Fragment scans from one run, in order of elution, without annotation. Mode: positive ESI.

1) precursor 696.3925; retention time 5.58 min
(200.139 48)
(217.133 9)
(228.136 12)
(245.113 100)
(246.117 9)
(342.182 22)
(409.244 9)
(427.268 9)
(455.265 19)
(472.292 9)
(486.270 8)
(583.323 32)
(584.326 14)
(638.351 12)

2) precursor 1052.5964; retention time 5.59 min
(200.139 7)
(245.113 100)
(246.117 12)
(342.181 6)
(455.265 8)
(583.324 28)
(584.326 10)
(827.427 42)
(828.432 20)
(865.473 6)
(941.011 16)
(941.509 15)
(942.014 8)
(1032.602 6)

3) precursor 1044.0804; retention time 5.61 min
(245.113 100)
(246.117 12)
(342.180 7)
(355.163 8)
(373.173 7)
(455.265 9)
(583.323 31)
(584.326 12)
(638.351 6)
(827.427 40)
(828.430 21)
(829.432 6)
(865.477 6)
(1032.602 7)

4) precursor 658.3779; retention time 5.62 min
(120.079 12)
(209.089 10)
(211.144 14)
(217.134 15)
(229.153 11)
(245.113 100)
(308.194 10)
(342.184 22)
(358.209 11)
(455.266 21)
(472.286 14)
(583.323 36)
(584.323 11)
(620.342 9)

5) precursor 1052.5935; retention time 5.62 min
(200.139 8)
(245.113 100)
(246.117 12)
(355.161 8)
(373.171 7)
(455.265 9)
(583.323 32)
(584.327 14)
(827.425 43)
(828.428 23)
(941.010 21)
(941.509 15)
(942.007 8)
(1032.608 7)

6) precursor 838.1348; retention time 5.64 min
(226.117 9)
(245.113 100)
(246.117 10)
(340.162 16)
(342.181 14)
(453.246 15)
(455.265 13)
(583.324 35)
(584.326 12)
(638.348 12)
(653.362 19)
(821.421 25)
(822.417 12)
(827.429 13)

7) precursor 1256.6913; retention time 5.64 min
(245.113 81)
(246.115 10)
(373.172 14)
(453.245 13)
(455.264 12)
(583.323 57)
(584.324 20)
(635.350 12)
(653.363 48)
(654.366 19)
(827.429 100)
(828.430 54)
(829.437 13)
(926.500 12)

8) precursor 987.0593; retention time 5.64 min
(245.113 100)
(246.118 9)
(342.182 7)
(355.162 7)
(356.150 5)
(373.169 7)
(455.265 10)
(472.294 5)
(583.325 31)
(584.323 17)
(638.347 5)
(751.434 5)
(827.428 27)
(828.435 13)

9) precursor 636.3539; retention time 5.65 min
(120.080 33)
(155.084 25)
(183.148 34)
(199.109 33)
(211.145 35)
(219.151 62)
(227.101 74)
(229.120 32)
(229.151 26)
(245.126 27)
(247.142 57)
(342.180 36)
(344.182 100)
(455.268 23)

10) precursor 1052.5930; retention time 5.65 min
(245.113 100)
(246.115 12)
(355.162 7)
(356.142 8)
(455.266 8)
(583.323 28)
(584.329 9)
(827.427 42)
(828.432 21)
(829.439 6)
(941.006 16)
(941.513 15)
(942.014 9)
(1032.595 6)

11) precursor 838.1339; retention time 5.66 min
(226.118 12)
(245.113 100)
(246.116 13)
(340.161 14)
(342.182 12)
(453.245 16)
(455.265 16)
(583.324 36)
(584.327 14)
(638.352 10)
(653.361 18)
(821.416 24)
(822.416 10)
(827.428 14)

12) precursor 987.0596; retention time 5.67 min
(244.127 5)
(245.113 100)
(246.116 11)
(342.181 9)
(355.162 8)
(356.149 5)
(455.263 7)
(472.294 4)
(583.324 30)
(584.331 10)
(751.432 6)
(827.424 24)
(828.430 13)
(829.437 4)

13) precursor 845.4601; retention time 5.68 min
(229.153 7)
(245.113 85)
(246.117 10)
(296.200 7)
(340.160 13)
(342.181 10)
(453.244 12)
(455.262 7)
(583.322 24)
(584.328 10)
(638.351 9)
(653.362 14)
(827.430 11)
(843.399 100)

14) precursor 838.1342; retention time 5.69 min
(226.118 10)
(245.113 100)
(246.116 10)
(340.162 14)
(342.182 12)
(453.245 15)
(455.266 14)
(583.322 34)
(584.328 13)
(638.350 9)
(653.360 13)
(821.416 27)
(822.420 12)
(827.430 13)

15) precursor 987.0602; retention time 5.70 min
(245.114 100)
(246.116 7)
(342.181 17)
(343.184 4)
(355.161 9)
(427.269 5)
(455.269 6)
(583.326 28)
(584.325 14)
(638.350 6)
(751.432 9)
(827.429 28)
(828.429 14)
(984.483 6)

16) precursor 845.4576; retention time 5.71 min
(197.129 5)
(229.154 10)
(245.114 61)
(340.163 9)
(342.181 7)
(453.246 15)
(455.269 7)
(583.331 16)
(584.325 7)
(638.351 5)
(653.357 9)
(749.417 8)
(827.428 9)
(843.399 100)

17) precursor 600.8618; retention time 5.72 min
(110.071 24)
(120.079 7)
(127.086 10)
(155.080 21)
(183.150 15)
(217.136 10)
(223.157 8)
(229.155 100)
(230.157 14)
(245.128 10)
(251.149 10)
(348.203 8)
(392.233 13)
(461.278 13)

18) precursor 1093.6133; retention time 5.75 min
(199.107 8)
(227.103 20)
(342.181 7)
(344.182 100)
(345.184 18)
(472.240 10)
(583.323 27)
(584.326 10)
(638.349 7)
(865.480 6)
(926.493 49)
(927.497 25)
(928.499 8)
(1032.607 9)

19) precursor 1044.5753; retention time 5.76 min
(211.144 7)
(227.103 19)
(245.114 41)
(342.183 8)
(344.182 100)
(345.189 17)
(455.267 13)
(472.241 6)
(583.324 40)
(584.327 12)
(751.430 8)
(827.422 12)
(926.495 30)
(927.499 25)

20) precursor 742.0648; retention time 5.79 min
(155.119 12)
(183.112 16)
(183.149 24)
(200.139 100)
(201.141 11)
(228.133 18)
(229.154 12)
(245.118 12)
(344.183 15)
(666.025 38)
(666.357 38)
(666.695 21)
(667.023 16)
(667.357 14)

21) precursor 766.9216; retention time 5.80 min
(169.133 43)
(227.103 33)
(310.140 39)
(344.182 80)
(381.214 54)
(409.208 100)
(410.212 25)
(455.266 24)
(480.283 22)
(508.277 73)
(509.279 23)
(583.324 71)
(584.328 24)
(607.344 21)

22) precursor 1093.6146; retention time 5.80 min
(227.102 21)
(342.180 6)
(344.182 100)
(345.184 18)
(455.263 7)
(472.242 7)
(583.323 25)
(584.325 9)
(638.351 6)
(865.475 6)
(926.493 41)
(927.496 24)
(928.501 7)
(1032.602 8)

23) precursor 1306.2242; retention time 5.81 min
(227.102 19)
(344.182 100)
(345.184 18)
(455.262 12)
(472.239 15)
(583.323 39)
(584.328 14)
(653.361 49)
(654.364 15)
(926.496 100)
(927.499 52)
(928.499 18)
(1025.559 11)
(1032.604 11)

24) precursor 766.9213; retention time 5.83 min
(169.133 63)
(199.107 32)
(227.104 38)
(229.153 33)
(245.128 34)
(310.139 41)
(344.182 100)
(381.212 43)
(409.210 97)
(455.266 29)
(508.276 66)
(509.281 29)
(583.328 75)
(584.325 34)

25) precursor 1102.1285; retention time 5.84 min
(199.109 7)
(227.102 21)
(344.182 100)
(345.184 15)
(455.267 7)
(472.239 9)
(583.324 25)
(584.325 9)
(926.496 36)
(927.497 23)
(990.546 15)
(991.046 10)
(1032.598 8)
(1033.609 6)

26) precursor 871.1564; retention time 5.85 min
(199.107 18)
(227.102 36)
(229.119 12)
(340.162 19)
(342.181 19)
(344.182 100)
(345.184 17)
(453.244 16)
(454.238 12)
(455.266 15)
(583.325 44)
(584.326 17)
(638.349 16)
(653.362 23)

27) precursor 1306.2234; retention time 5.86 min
(227.104 23)
(344.182 100)
(345.183 11)
(453.246 10)
(455.271 12)
(472.240 13)
(583.325 37)
(584.329 14)
(653.362 28)
(654.357 11)
(926.496 78)
(927.498 52)
(928.498 15)
(1032.605 9)

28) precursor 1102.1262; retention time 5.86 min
(227.103 23)
(245.111 12)
(344.182 100)
(345.185 11)
(365.218 13)
(455.260 11)
(583.322 28)
(584.326 9)
(594.328 13)
(926.501 36)
(927.498 19)
(1083.545 55)
(1084.549 41)
(1085.552 16)

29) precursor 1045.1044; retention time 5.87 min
(199.109 7)
(227.102 19)
(229.117 6)
(229.155 6)
(342.182 7)
(344.181 100)
(345.186 15)
(455.265 6)
(472.240 6)
(583.323 25)
(584.326 9)
(751.435 7)
(926.493 30)
(927.497 18)

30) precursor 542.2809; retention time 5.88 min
(136.076 80)
(155.083 33)
(183.147 100)
(187.107 39)
(213.087 64)
(217.133 35)
(229.157 49)
(245.130 36)
(261.130 38)
(312.157 70)
(337.226 43)
(365.217 32)
(447.224 55)
(466.230 33)

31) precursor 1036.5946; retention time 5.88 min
(199.106 9)
(227.103 26)
(229.153 7)
(247.131 6)
(342.181 7)
(344.181 100)
(345.186 15)
(455.266 9)
(472.242 8)
(583.326 25)
(584.328 8)
(751.433 7)
(926.492 26)
(927.498 16)

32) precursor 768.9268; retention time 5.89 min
(183.149 23)
(199.104 21)
(211.144 27)
(217.135 29)
(227.103 22)
(228.134 22)
(229.155 26)
(245.115 100)
(342.182 20)
(344.183 33)
(455.270 28)
(583.320 48)
(584.329 27)
(710.414 24)

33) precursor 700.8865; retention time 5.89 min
(136.074 21)
(155.082 31)
(183.149 44)
(211.145 44)
(227.103 20)
(229.154 100)
(244.127 19)
(245.117 56)
(286.174 22)
(342.182 21)
(344.181 29)
(383.228 33)
(399.203 21)
(583.322 27)

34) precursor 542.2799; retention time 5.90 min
(136.075 100)
(155.082 89)
(183.148 93)
(187.107 49)
(213.087 83)
(217.134 75)
(229.155 46)
(245.128 59)
(261.129 50)
(284.163 51)
(312.155 49)
(337.223 61)
(367.160 31)
(475.219 42)

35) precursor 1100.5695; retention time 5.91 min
(227.103 6)
(245.116 5)
(337.222 5)
(344.181 19)
(365.217 9)
(583.326 7)
(609.336 7)
(676.368 4)
(839.430 5)
(926.494 5)
(1055.555 6)
(1083.546 100)
(1084.551 52)
(1085.551 23)

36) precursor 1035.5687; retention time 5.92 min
(245.113 100)
(246.117 13)
(344.184 23)
(409.244 13)
(455.270 14)
(583.321 44)
(584.330 20)
(638.352 23)
(827.429 35)
(828.431 19)
(848.448 14)
(926.496 10)
(1032.605 23)
(1033.607 12)

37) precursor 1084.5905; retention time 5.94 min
(227.103 20)
(337.223 11)
(344.183 100)
(345.185 12)
(365.220 15)
(472.240 11)
(583.326 41)
(584.326 13)
(609.342 12)
(638.351 23)
(926.497 46)
(927.500 31)
(1032.606 22)
(1033.612 14)

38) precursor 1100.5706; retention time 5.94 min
(337.223 8)
(344.181 13)
(365.220 8)
(366.223 4)
(577.301 4)
(583.327 5)
(609.343 8)
(719.343 4)
(839.435 4)
(926.490 6)
(1055.552 4)
(1083.546 100)
(1084.549 54)
(1085.551 18)

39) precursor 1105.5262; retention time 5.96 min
(227.104 2)
(245.114 1)
(337.229 2)
(344.180 6)
(365.218 2)
(383.231 1)
(583.325 2)
(610.338 2)
(927.490 1)
(1084.544 8)
(1085.550 9)
(1086.557 3)
(1103.573 1)
(1105.528 100)

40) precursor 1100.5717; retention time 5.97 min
(245.113 4)
(344.181 6)
(365.219 11)
(577.294 5)
(583.332 5)
(609.342 9)
(719.361 5)
(839.443 5)
(840.433 4)
(1055.560 7)
(1056.553 4)
(1083.546 100)
(1084.552 67)
(1085.551 17)

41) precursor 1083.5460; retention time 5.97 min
(312.152 8)
(337.224 13)
(344.182 37)
(365.219 18)
(577.293 10)
(583.324 18)
(584.319 9)
(609.339 8)
(719.337 11)
(839.429 8)
(926.501 18)
(1032.614 8)
(1055.549 9)
(1083.543 100)

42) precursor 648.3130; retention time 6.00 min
(183.147 9)
(223.151 7)
(229.154 26)
(245.123 12)
(297.139 12)
(323.168 6)
(342.179 6)
(344.176 7)
(383.181 8)
(439.186 6)
(505.257 9)
(551.254 22)
(645.362 7)
(648.310 100)

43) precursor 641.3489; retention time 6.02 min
(199.111 60)
(227.100 58)
(229.118 24)
(229.134 30)
(229.154 47)
(245.120 28)
(310.194 29)
(328.201 26)
(342.183 41)
(344.183 100)
(427.273 24)
(455.266 32)
(531.281 54)
(583.323 59)

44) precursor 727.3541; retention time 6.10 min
(116.071 7)
(183.149 34)
(211.144 45)
(212.148 7)
(229.154 8)
(289.072 6)
(326.208 21)
(327.211 6)
(374.162 100)
(375.164 26)
(402.157 41)
(403.162 11)
(499.208 12)
(612.294 6)

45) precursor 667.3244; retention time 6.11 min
(188.070 3)
(230.153 4)
(263.138 3)
(264.112 100)
(265.119 13)
(292.109 79)
(293.111 8)
(309.160 3)
(333.168 12)
(363.002 3)
(540.012 3)
(621.964 4)
(622.029 81)
(623.033 13)

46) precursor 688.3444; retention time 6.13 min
(116.071 27)
(183.148 69)
(211.145 82)
(212.151 14)
(229.155 15)
(250.061 29)
(268.073 36)
(326.208 21)
(335.153 100)
(336.160 19)
(363.146 45)
(364.152 22)
(437.199 9)
(460.196 14)

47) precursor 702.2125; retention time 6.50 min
(223.064 66)
(225.041 19)
(266.998 22)
(281.051 34)
(285.010 23)
(299.062 51)
(300.063 20)
(341.021 29)
(355.071 100)
(356.071 37)
(357.069 18)
(359.030 28)
(371.103 26)
(429.089 30)

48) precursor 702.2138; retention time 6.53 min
(207.032 10)
(223.064 54)
(225.044 15)
(267.000 23)
(281.050 31)
(285.008 27)
(299.063 43)
(341.020 27)
(355.070 100)
(356.071 38)
(357.066 18)
(359.030 34)
(371.100 22)
(429.087 20)

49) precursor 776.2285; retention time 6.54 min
(223.063 39)
(225.043 15)
(281.052 25)
(297.084 17)
(299.062 30)
(341.018 18)
(355.071 100)
(356.072 30)
(357.073 15)
(359.028 34)
(371.102 30)
(372.097 18)
(429.091 19)
(431.087 15)

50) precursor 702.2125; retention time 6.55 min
(223.064 43)
(225.043 17)
(266.998 26)
(281.051 26)
(285.009 27)
(299.061 39)
(300.060 13)
(341.017 36)
(355.069 100)
(356.072 33)
(357.069 18)
(359.029 31)
(371.104 25)
(429.090 26)

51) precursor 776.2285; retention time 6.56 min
(223.061 32)
(267.000 13)
(281.052 25)
(285.010 20)
(299.060 35)
(300.062 12)
(341.018 21)
(355.069 100)
(356.071 32)
(357.068 21)
(359.029 24)
(360.027 11)
(371.102 38)
(429.088 28)

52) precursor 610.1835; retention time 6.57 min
(149.044 15)
(167.057 20)
(221.085 39)
(239.094 41)
(266.997 50)
(281.050 27)
(285.011 34)
(287.010 19)
(299.059 39)
(300.060 15)
(310.306 20)
(355.069 100)
(356.069 40)
(415.042 27)

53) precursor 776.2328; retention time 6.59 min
(223.064 29)
(266.999 12)
(281.051 28)
(285.009 15)
(299.063 30)
(341.020 22)
(355.070 100)
(356.071 34)
(357.067 17)
(359.028 22)
(371.103 27)
(372.099 11)
(429.089 23)
(430.090 12)

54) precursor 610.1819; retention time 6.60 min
(167.051 9)
(221.085 20)
(239.095 18)
(266.996 20)
(281.054 12)
(282.278 9)
(285.006 15)
(299.062 17)
(355.070 100)
(356.072 23)
(357.063 12)
(400.987 25)
(415.040 19)
(419.000 9)

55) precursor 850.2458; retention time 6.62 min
(223.062 19)
(267.000 12)
(281.048 18)
(285.013 15)
(299.062 27)
(341.018 20)
(355.070 100)
(356.068 32)
(357.063 20)
(359.030 30)
(371.101 29)
(429.090 23)
(430.094 15)
(445.125 18)

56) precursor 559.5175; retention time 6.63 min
(223.064 29)
(224.062 21)
(225.059 23)
(227.041 22)
(268.999 22)
(283.050 22)
(287.009 19)
(300.063 22)
(301.060 28)
(302.056 19)
(356.068 27)
(357.071 40)
(358.067 24)
(559.518 100)

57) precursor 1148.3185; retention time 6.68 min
(299.062 23)
(341.021 22)
(355.069 100)
(356.073 40)
(357.070 22)
(359.031 31)
(371.101 43)
(372.105 19)
(373.095 13)
(429.087 38)
(430.089 19)
(431.086 12)
(445.120 22)
(446.122 13)

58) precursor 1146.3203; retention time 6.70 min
(281.055 17)
(299.061 32)
(341.022 27)
(355.069 100)
(356.073 33)
(357.069 18)
(359.028 21)
(371.102 70)
(372.099 19)
(373.097 14)
(429.090 46)
(430.086 22)
(445.122 31)
(446.126 14)

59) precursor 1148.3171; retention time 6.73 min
(223.064 15)
(281.052 10)
(285.010 9)
(299.062 16)
(341.020 11)
(355.071 100)
(356.072 27)
(357.071 22)
(359.028 14)
(371.102 39)
(372.103 19)
(429.092 39)
(430.092 17)
(445.120 19)

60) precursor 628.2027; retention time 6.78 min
(223.064 35)
(224.065 9)
(225.043 22)
(266.999 19)
(281.051 17)
(285.010 26)
(299.061 26)
(341.020 13)
(355.072 100)
(356.071 23)
(357.073 14)
(359.031 16)
(371.100 17)
(429.090 10)

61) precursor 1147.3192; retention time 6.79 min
(299.065 23)
(341.020 18)
(355.072 100)
(356.072 39)
(357.073 30)
(359.028 34)
(360.028 12)
(371.101 66)
(372.107 17)
(373.096 14)
(415.037 15)
(429.091 64)
(430.091 22)
(445.119 23)

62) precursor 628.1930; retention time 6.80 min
(207.032 12)
(223.064 57)
(224.064 11)
(225.045 31)
(266.999 28)
(281.052 25)
(285.010 33)
(299.062 37)
(341.017 16)
(355.071 100)
(356.071 37)
(357.067 21)
(359.028 16)
(371.101 18)

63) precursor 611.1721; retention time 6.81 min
(207.033 12)
(223.066 28)
(266.996 15)
(267.997 12)
(281.051 21)
(282.279 14)
(285.013 34)
(299.061 41)
(300.061 13)
(310.314 13)
(355.070 100)
(356.074 25)
(357.069 12)
(400.988 19)

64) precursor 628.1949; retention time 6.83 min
(207.033 14)
(223.063 46)
(225.045 41)
(267.000 33)
(281.050 23)
(285.008 38)
(286.011 13)
(299.062 46)
(341.014 18)
(355.071 100)
(356.072 45)
(357.068 32)
(359.029 22)
(371.103 19)

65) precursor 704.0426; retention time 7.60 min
(162.046 5)
(165.925 6)
(242.157 5)
(292.853 4)
(461.934 5)
(466.849 4)
(506.953 4)
(518.330 5)
(519.573 7)
(643.287 4)
(644.008 100)
(645.017 25)
(646.032 4)

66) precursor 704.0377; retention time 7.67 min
(80.948 6)
(84.963 7)
(129.102 7)
(207.171 6)
(296.861 5)
(298.139 8)
(331.314 6)
(372.773 7)
(405.745 7)
(602.013 10)
(603.032 10)
(644.011 100)
(645.008 21)
(685.971 7)

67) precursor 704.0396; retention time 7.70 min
(84.082 6)
(86.098 6)
(219.107 5)
(231.129 6)
(251.122 5)
(523.691 6)
(602.018 9)
(644.012 100)
(645.018 20)

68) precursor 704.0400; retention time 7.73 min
(129.104 6)
(145.064 6)
(219.105 4)
(303.139 5)
(325.921 4)
(428.072 6)
(428.991 6)
(522.779 4)
(547.880 5)
(602.021 14)
(622.031 12)
(640.057 4)
(644.010 100)
(645.019 25)

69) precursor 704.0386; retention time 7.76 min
(84.069 4)
(86.100 7)
(162.046 4)
(302.792 4)
(334.952 4)
(361.165 4)
(602.015 10)
(605.846 6)
(622.029 7)
(644.012 100)
(645.016 22)
(677.700 4)

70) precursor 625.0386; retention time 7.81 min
(393.971 4)
(455.989 3)
(475.994 3)
(477.990 5)
(540.007 13)
(541.009 3)
(558.017 5)
(622.029 100)
(623.032 32)

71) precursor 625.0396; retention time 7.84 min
(393.968 4)
(413.977 2)
(455.990 3)
(475.994 3)
(477.988 4)
(540.006 13)
(541.011 4)
(558.016 4)
(622.029 100)
(623.032 34)

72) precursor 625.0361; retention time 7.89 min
(393.971 3)
(455.987 3)
(475.995 3)
(477.990 5)
(540.007 14)
(541.008 3)
(558.018 4)
(622.029 100)
(623.032 31)

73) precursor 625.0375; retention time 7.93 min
(331.953 2)
(393.968 3)
(413.979 2)
(415.972 2)
(455.987 2)
(475.994 3)
(477.990 5)
(540.007 14)
(541.012 4)
(558.016 5)
(622.029 100)
(623.032 33)

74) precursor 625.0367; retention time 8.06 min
(393.971 3)
(455.988 3)
(475.993 3)
(477.991 5)
(540.007 12)
(541.006 3)
(558.016 4)
(622.030 100)
(623.032 31)

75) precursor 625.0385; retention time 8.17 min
(393.972 3)
(455.990 2)
(475.996 3)
(477.990 5)
(540.006 13)
(541.008 3)
(558.018 4)
(622.030 100)
(623.033 30)

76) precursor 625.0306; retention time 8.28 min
(393.973 3)
(415.976 2)
(455.990 2)
(475.996 3)
(477.990 6)
(540.006 12)
(541.010 3)
(558.019 4)
(622.028 100)
(623.032 28)

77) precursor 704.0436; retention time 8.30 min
(328.942 6)
(365.893 4)
(378.353 4)
(426.824 5)
(473.219 4)
(508.910 6)
(509.912 4)
(557.935 4)
(583.770 5)
(602.023 14)
(644.012 100)
(645.011 12)
(646.008 6)
(685.979 6)

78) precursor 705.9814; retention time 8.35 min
(240.969 5)
(258.943 4)
(319.397 5)
(440.897 5)
(454.998 5)
(495.898 7)
(582.021 6)
(602.013 7)
(622.065 11)
(644.009 100)
(645.019 22)
(646.005 4)
(685.967 9)
(705.982 27)

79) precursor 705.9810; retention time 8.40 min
(84.080 7)
(282.896 4)
(292.909 5)
(306.907 4)
(308.895 4)
(336.948 5)
(454.856 4)
(479.160 4)
(496.815 6)
(527.734 6)
(602.019 16)
(622.024 8)
(644.017 100)
(645.021 21)

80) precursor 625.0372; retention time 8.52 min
(393.972 3)
(413.978 3)
(475.996 3)
(477.990 6)
(540.008 12)
(541.009 3)
(558.018 5)
(622.030 100)
(623.032 31)

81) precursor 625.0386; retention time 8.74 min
(393.970 3)
(413.978 2)
(455.989 3)
(475.994 4)
(477.990 5)
(540.006 12)
(541.010 3)
(558.021 4)
(622.030 100)
(623.032 34)

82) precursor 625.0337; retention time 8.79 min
(413.975 2)
(455.988 2)
(475.993 3)
(477.989 5)
(540.007 13)
(541.008 3)
(558.015 4)
(622.029 100)
(623.031 30)

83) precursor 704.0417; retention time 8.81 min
(272.860 4)
(473.177 4)
(571.043 3)
(582.015 4)
(602.029 9)
(603.041 4)
(622.063 4)
(644.015 100)
(645.014 27)
(645.995 5)

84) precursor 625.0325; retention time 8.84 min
(393.971 3)
(415.975 2)
(455.991 2)
(475.997 2)
(477.990 5)
(540.007 12)
(541.010 2)
(558.017 4)
(622.029 100)
(623.032 30)

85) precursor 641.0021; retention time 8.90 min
(258.111 19)
(286.988 17)
(375.109 24)
(383.928 21)
(521.188 20)
(528.048 16)
(562.100 17)
(602.024 100)
(604.252 16)

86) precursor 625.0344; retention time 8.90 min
(393.974 3)
(415.973 2)
(455.990 3)
(475.995 3)
(477.991 5)
(540.008 11)
(541.007 3)
(558.017 4)
(622.030 100)
(623.031 28)

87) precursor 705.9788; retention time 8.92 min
(244.158 6)
(338.003 5)
(474.886 5)
(475.886 5)
(486.940 4)
(545.019 5)
(602.016 15)
(603.076 5)
(644.013 100)
(645.028 16)
(646.002 8)
(665.973 5)
(685.971 5)
(705.987 37)

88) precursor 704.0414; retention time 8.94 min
(375.040 6)
(511.025 4)
(540.931 7)
(582.010 7)
(602.026 10)
(603.034 8)
(622.014 5)
(644.011 100)
(645.030 17)
(645.826 5)
(686.968 5)

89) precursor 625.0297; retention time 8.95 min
(393.970 3)
(455.987 3)
(475.994 3)
(477.989 5)
(540.007 13)
(541.010 3)
(558.017 4)
(622.029 100)
(623.031 30)

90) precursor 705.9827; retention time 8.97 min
(137.009 5)
(321.938 4)
(426.288 4)
(477.963 5)
(542.885 4)
(565.178 4)
(602.045 4)
(622.039 4)
(639.664 4)
(644.011 100)
(644.996 8)
(645.022 11)
(685.978 4)
(705.978 24)

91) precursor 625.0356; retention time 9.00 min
(393.972 3)
(413.977 2)
(455.986 2)
(475.995 2)
(477.991 5)
(540.006 13)
(541.007 2)
(558.018 4)
(622.029 100)
(623.032 30)

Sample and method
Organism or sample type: Staphylococcus aureus
Instrument: impact
Strain: TCH1516
Time: 2.0 h
Medium: CA-MHB
Method: positive polarity, MS2
Dataset: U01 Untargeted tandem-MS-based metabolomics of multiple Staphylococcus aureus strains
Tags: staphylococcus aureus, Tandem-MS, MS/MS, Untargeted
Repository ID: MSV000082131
